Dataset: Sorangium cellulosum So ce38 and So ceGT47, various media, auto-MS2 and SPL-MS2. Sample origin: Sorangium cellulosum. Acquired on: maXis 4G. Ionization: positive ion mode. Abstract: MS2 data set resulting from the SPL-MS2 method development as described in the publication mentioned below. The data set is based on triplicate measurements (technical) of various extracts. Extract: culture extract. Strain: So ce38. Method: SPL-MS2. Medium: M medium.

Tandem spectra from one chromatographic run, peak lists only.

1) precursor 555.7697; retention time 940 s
strong (>30%): 351.2784
medium (5-30%): 352.2817 282.2774 353.2831

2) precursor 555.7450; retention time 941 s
strong (>30%): 351.2789 352.2818
weak (<5%): 205.1944 353.2867

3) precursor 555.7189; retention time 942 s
strong (>30%): 351.2788 352.2810
medium (5-30%): 282.2773

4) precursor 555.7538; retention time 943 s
strong (>30%): 351.2789 352.2818
medium (5-30%): 205.1961

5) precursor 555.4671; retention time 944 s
strong (>30%): 555.4646 351.2790
medium (5-30%): 352.2813

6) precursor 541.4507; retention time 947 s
strong (>30%): 541.4502
medium (5-30%): 337.2629

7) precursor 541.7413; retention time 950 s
strong (>30%): 337.2630
medium (5-30%): 338.2649 200.1311

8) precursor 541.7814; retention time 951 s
strong (>30%): 337.2633
medium (5-30%): 338.2669 200.1310 201.1327 205.1957

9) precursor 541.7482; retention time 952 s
strong (>30%): 337.2633
medium (5-30%): 338.2680 200.1314 524.3804 313.2756 524.8820 331.2845 239.2367 353.2657

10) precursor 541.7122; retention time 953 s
strong (>30%): 337.2625
medium (5-30%): 313.2739 200.1313 338.2652 524.3795 524.8787 360.2429 331.2839 525.3786 332.2851 354.2684
weak (<5%): 516.3979 239.2352

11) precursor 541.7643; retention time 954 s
strong (>30%): 337.2631 338.2661 200.1310 313.2736
medium (5-30%): 353.2654 524.3810 524.8804 331.2837 515.3883 523.3820 525.8846

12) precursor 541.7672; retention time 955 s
strong (>30%): 337.2624 524.3795 313.2731
medium (5-30%): 338.2659 353.2648 331.2848 359.2443 524.8826 525.3759 239.2385 200.1314 515.3959 526.3860

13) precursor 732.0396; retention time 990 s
strong (>30%): 588.5335 589.5369 570.5226 304.2986
medium (5-30%): 571.5257 362.3039 552.5109 590.5402 553.5163 591.4977 287.2733 363.3071 305.3042 344.2959 587.5184 711.5415 292.2611 572.5267 308.2582 650.4869 266.2474 561.5228 668.5015 729.5524
weak (<5%): 345.3002 559.5102 688.5288 669.4982

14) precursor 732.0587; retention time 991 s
strong (>30%): 588.5330 589.5364 570.5222 304.2994
medium (5-30%): 362.3040 571.5255 552.5117 590.5392 305.3022 363.3075 553.5162 591.4953 266.2488 287.2741 729.5544 711.5411 572.5282 660.5311 712.5438 292.2650
weak (<5%): 344.2939 636.5309 592.4995 573.4855

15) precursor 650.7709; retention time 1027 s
strong (>30%): 509.4911 510.4955
medium (5-30%): 268.2632 511.4983

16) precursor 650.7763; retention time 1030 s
strong (>30%): 509.4913 510.4948
medium (5-30%): 268.2629 511.4975

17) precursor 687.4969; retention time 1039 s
strong (>30%): 547.5074 548.5093
medium (5-30%): 650.5090 305.2839 396.2530 643.5058 306.2789 549.5134 279.2667 395.2551 644.5037

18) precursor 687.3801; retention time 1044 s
strong (>30%): 547.5057 548.5096 395.2535
medium (5-30%): 509.4915 306.2809 305.2839 279.2670 510.4930 549.5121 643.4998 383.2534 307.2770 644.5063 173.0222 205.1981 396.2593 397.2671
weak (<5%): 261.2582 263.2356

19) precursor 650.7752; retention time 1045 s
strong (>30%): 509.4917 510.4951
medium (5-30%): 268.2630 511.4961

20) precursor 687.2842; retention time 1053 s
strong (>30%): 547.5057 395.2535
medium (5-30%): 548.5098 509.4918 643.5027 279.2675 396.2576 306.2826 305.2808 510.4929 644.5064 173.0211 549.5130 323.2935 207.2107

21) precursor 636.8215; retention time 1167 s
strong (>30%): 269.2843 593.4871
medium (5-30%): 285.2782 270.2872 383.2563 594.4908 495.5109 365.2433 286.2827 366.2470 241.2516 496.5186 211.2445 623.5170 384.2592 595.4929
weak (<5%): 622.5093

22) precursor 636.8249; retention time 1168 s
strong (>30%): 269.2835 593.4877 285.2788
medium (5-30%): 383.2559 270.2870 594.4896 495.5112 180.0426 365.2433 211.2436 595.4948 286.2828
weak (<5%): 303.2876 623.5320 496.5115

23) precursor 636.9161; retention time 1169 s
strong (>30%): 269.2833 593.4891 285.2779
medium (5-30%): 383.2535 594.4922 365.2442 270.2885 271.2922 595.4936 241.2548 495.5104 211.2416 496.5164
weak (<5%): 384.2605 385.2622 155.1816

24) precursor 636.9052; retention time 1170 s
strong (>30%): 269.2837 593.4893 285.2796 270.2865 594.4924 383.2548
medium (5-30%): 495.5118 365.2454 286.2827 241.2517 595.4963 211.2410 384.2566
weak (<5%): 496.5144 622.5134 303.2891

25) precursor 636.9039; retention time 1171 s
strong (>30%): 269.2837 593.4898 285.2790 594.4922
medium (5-30%): 270.2878 383.2557 286.2817 495.5135 365.2445 241.2532 211.2404
weak (<5%): 595.4964
